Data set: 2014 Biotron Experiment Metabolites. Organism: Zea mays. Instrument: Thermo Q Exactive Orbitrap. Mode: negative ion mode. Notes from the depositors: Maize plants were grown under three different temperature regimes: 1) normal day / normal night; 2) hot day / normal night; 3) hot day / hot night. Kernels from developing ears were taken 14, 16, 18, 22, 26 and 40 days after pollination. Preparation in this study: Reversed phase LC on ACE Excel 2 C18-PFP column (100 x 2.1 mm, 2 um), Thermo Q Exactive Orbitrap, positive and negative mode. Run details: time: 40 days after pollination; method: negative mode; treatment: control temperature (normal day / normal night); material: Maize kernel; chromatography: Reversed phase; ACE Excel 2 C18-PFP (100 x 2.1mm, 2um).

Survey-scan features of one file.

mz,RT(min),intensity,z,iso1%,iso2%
140.986,16.59,2.1e5,-,-,-
789.582,16.59,3.9e4,-,-,-
740.564,16.61,8.2e4,-,-,-
621.436,16.61,6.5e4,-,-,-
588.896,16.61,3.4e4,-,-,-
854.563,16.62,2.0e5,1,54,-
777.547,16.62,4.1e4,1,72,-
922.551,16.63,5.0e4,-,-,-
741.568,16.64,4.8e4,-,-,-
856.568,16.64,3.6e4,1,20,-
142.982,16.64,2.2e5,-,-,-
776.544,16.65,8.8e4,-,-,-
98.955,16.65,1.4e5,-,-,-
805.573,16.66,5.2e4,-,-,-
96.969,16.67,1.9e5,-,-,-
112.955,16.67,5.1e4,-,-,-
144.977,16.68,1.1e5,-,-,-
113.018,16.68,5.1e4,-,-,-
872.554,16.69,3.8e4,-,-,-
142.982,16.69,2.0e5,-,-,-
829.582,16.69,8.9e4,-,-,-
939.540,16.69,4.0e4,1,40,-
91.013,16.69,3.2e4,-,-,-
140.986,16.71,2.2e5,-,-,-
100.933,16.71,3.8e4,-,-,-
763.453,16.71,3.2e4,-,-,-
870.547,16.72,2.3e5,-,-,-
144.923,16.72,5.8e4,-,-,-
538.127,16.72,3.1e4,-,-,-
871.552,16.74,1.2e5,-,-,-
834.610,16.74,4.2e4,-,-,-
804.569,16.74,2.1e5,-,-,-
118.993,16.75,5.4e4,-,-,-
833.608,16.75,1.2e5,-,-,-
96.969,16.77,1.5e5,-,-,-
142.982,16.78,2.2e5,-,-,-
144.977,16.78,1.2e5,-,-,-
500.214,16.78,3.1e4,-,-,-
96.969,16.78,1.7e5,-,-,-
675.092,16.78,3.7e4,-,-,-
230.986,16.79,3.9e4,-,-,-
410.039,16.79,3.6e4,-,-,-
254.043,16.79,3.0e4,-,-,-
503.203,16.79,3.7e4,-,-,-
87.008,16.80,1.4e5,-,-,-
144.977,16.80,1.3e5,-,-,-
893.404,16.80,3.0e4,-,-,-
112.973,16.81,7.4e4,-,-,-
142.996,16.81,7.4e4,-,-,-
98.972,16.81,7.1e4,-,-,-
118.924,16.81,2.8e4,-,-,-
180.989,16.81,3.0e4,-,-,-
742.518,16.82,2.9e4,-,-,-
144.977,16.83,1.4e5,-,-,-
98.955,16.83,1.4e5,-,-,-
808.502,16.83,1.3e5,-,-,-
136.863,16.83,1.0e5,-,-,-
113.017,16.83,5.2e4,-,-,-
144.992,16.84,1.2e5,-,-,-
172.958,16.84,4.5e4,-,-,-
134.865,16.85,2.3e5,-,-,-
87.008,16.85,1.5e5,-,-,-
499.211,16.85,8.2e4,-,-,-
187.097,16.85,3.6e4,-,-,-
875.489,16.85,1.2e5,1,36,-
313.078,16.85,6.1e4,1,20,-
165.041,16.85,3.0e4,-,-,-
741.518,16.86,1.7e5,-,-,-
218.963,16.86,2.9e4,-,-,-
789.519,16.87,4.1e4,-,-,-
137.006,16.87,3.4e4,-,-,-
90.994,16.88,3.4e4,-,-,-
168.989,16.88,3.1e4,-,-,-
294.982,16.88,4.7e4,-,-,-
142.982,16.89,2.1e5,-,-,-
942.470,16.89,9.9e4,-,-,-
82.971,16.89,3.1e4,-,-,-
874.482,16.89,2.8e5,-,-,-
194.988,16.89,1.3e5,-,-,-
344.978,16.89,4.6e4,-,-,-
475.208,16.89,3.7e4,-,-,-
98.955,16.90,1.3e5,-,-,-
796.465,16.90,5.9e4,1,49,-
96.969,16.91,1.7e5,-,-,-
146.966,16.91,3.7e4,-,-,-
943.472,16.92,5.7e4,-,-,-
194.082,16.92,3.5e4,-,-,-
172.941,16.92,3.2e4,-,-,-
112.999,16.92,2.5e5,-,-,-
174.002,16.92,4.0e4,-,-,-
75.008,16.93,6.0e4,-,-,-
262.976,16.93,3.6e4,-,-,-
738.454,16.93,3.0e4,-,-,-
104.954,16.93,1.7e5,-,-,-
127.015,16.93,7.9e4,-,-,-
112.955,16.93,4.7e4,-,-,-
114.990,16.94,1.6e5,-,-,-
113.017,16.94,5.3e4,-,-,-
154.996,16.94,4.5e4,-,-,-
130.992,16.95,3.5e4,-,-,-
244.985,16.96,8.7e4,-,-,-
89.024,16.96,2.9e5,-,-,-
212.979,16.96,3.8e4,-,-,-
792.530,16.96,3.1e4,-,-,-
162.982,16.97,1.8e5,-,-,-
824.545,16.97,5.2e4,-,-,-
112.954,16.97,5.2e4,-,-,-
603.166,16.97,3.0e4,-,-,-
142.982,16.97,1.8e5,-,-,-
112.972,16.98,7.7e4,-,-,-
112.860,16.98,3.1e4,-,-,-
98.955,16.99,1.5e5,-,-,-
113.110,16.99,3.7e4,-,-,-
196.025,16.99,4.7e4,-,-,-
100.961,17.00,1.7e5,-,-,-
113.018,17.00,4.5e4,-,-,-
100.004,17.00,4.1e4,-,-,-
224.999,17.00,3.7e4,-,-,-
111.009,17.00,3.0e4,-,-,-
87.008,17.00,1.2e5,-,-,-
308.916,17.00,2.9e4,-,-,-
186.042,17.02,3.1e5,-,-,-
146.023,17.02,3.0e5,-,-,-
187.929,17.02,2.7e5,-,-,-
121.015,17.02,2.7e5,-,-,-
175.062,17.02,2.6e5,-,-,-
171.055,17.02,2.6e5,-,-,-
163.062,17.02,2.5e5,-,-,-
186.078,17.02,2.5e5,-,-,-
168.934,17.02,2.4e5,-,-,-
137.036,17.02,2.4e5,-,-,-
136.015,17.02,2.4e5,-,-,-
176.057,17.02,2.3e5,-,-,-
209.058,17.02,2.3e5,-,-,-
198.078,17.02,2.1e5,-,-,-
164.046,17.02,2.1e5,-,-,-
137.047,17.02,2.1e5,-,-,-
200.058,17.02,2.0e5,-,-,-
148.063,17.02,1.9e5,-,-,-
188.936,17.02,1.9e5,-,-,-
162.042,17.02,1.8e5,-,-,-
185.070,17.02,1.8e5,-,-,-
199.074,17.02,1.6e5,-,-,-
151.026,17.02,1.6e5,-,-,-
146.060,17.02,1.5e5,-,-,-
167.024,17.02,1.5e5,-,-,-
150.947,17.02,1.4e5,-,-,-
159.043,17.02,1.4e5,-,-,-
166.942,17.02,1.4e5,-,-,-
174.078,17.02,1.4e5,-,-,-
173.058,17.02,1.4e5,-,-,-
184.026,17.02,1.4e5,-,-,-
126.031,17.02,1.4e5,-,-,-
160.026,17.02,1.3e5,-,-,-
140.046,17.02,1.1e5,-,-,-
177.042,17.02,1.0e5,-,-,-
202.929,17.02,9.8e4,-,-,-
152.046,17.02,9.7e4,-,-,-
96.020,17.02,9.4e4,-,-,-
175.050,17.02,9.1e4,-,-,-
202.073,17.02,8.9e4,-,-,-
173.034,17.02,8.5e4,-,-,-
223.953,17.02,8.4e4,-,-,-
160.015,17.02,8.3e4,-,-,-
185.034,17.02,8.3e4,-,-,-
182.950,17.02,8.2e4,-,-,-
198.066,17.02,8.0e4,-,-,-
225.089,17.02,7.7e4,-,-,-
176.046,17.02,7.7e4,-,-,-
216.931,17.02,7.4e4,-,-,-
175.026,17.02,7.2e4,-,-,-
214.073,17.02,7.1e4,-,-,-
137.023,17.02,7.0e4,-,-,-
204.931,17.02,6.4e4,-,-,-
222.053,17.02,6.2e4,-,-,-
232.926,17.02,6.0e4,-,-,-
210.053,17.02,5.3e4,-,-,-
168.947,17.03,2.9e5,-,-,-
135.044,17.03,2.9e5,-,-,-
194.047,17.03,2.8e5,-,-,-
135.020,17.03,2.6e5,-,-,-
207.958,17.03,2.6e5,-,-,-
185.046,17.03,2.5e5,-,-,-
185.058,17.03,2.5e5,-,-,-
156.056,17.03,2.5e5,-,-,-
231.931,17.03,2.5e5,-,-,-
164.940,17.03,2.5e5,-,-,-
126.937,17.03,2.4e5,-,-,-
183.067,17.03,2.2e5,-,-,-
171.042,17.03,2.1e5,-,-,-
211.073,17.03,2.1e5,-,-,-
82.040,17.03,2.0e5,-,-,-
139.944,17.03,2.0e5,-,-,-
208.063,17.03,2.0e5,-,-,-
179.036,17.03,2.0e5,-,-,-
123.949,17.03,1.9e5,-,-,-
195.042,17.03,1.9e5,-,-,-
135.067,17.03,1.9e5,-,-,-
172.039,17.03,1.9e5,-,-,-
198.042,17.03,1.9e5,-,-,-
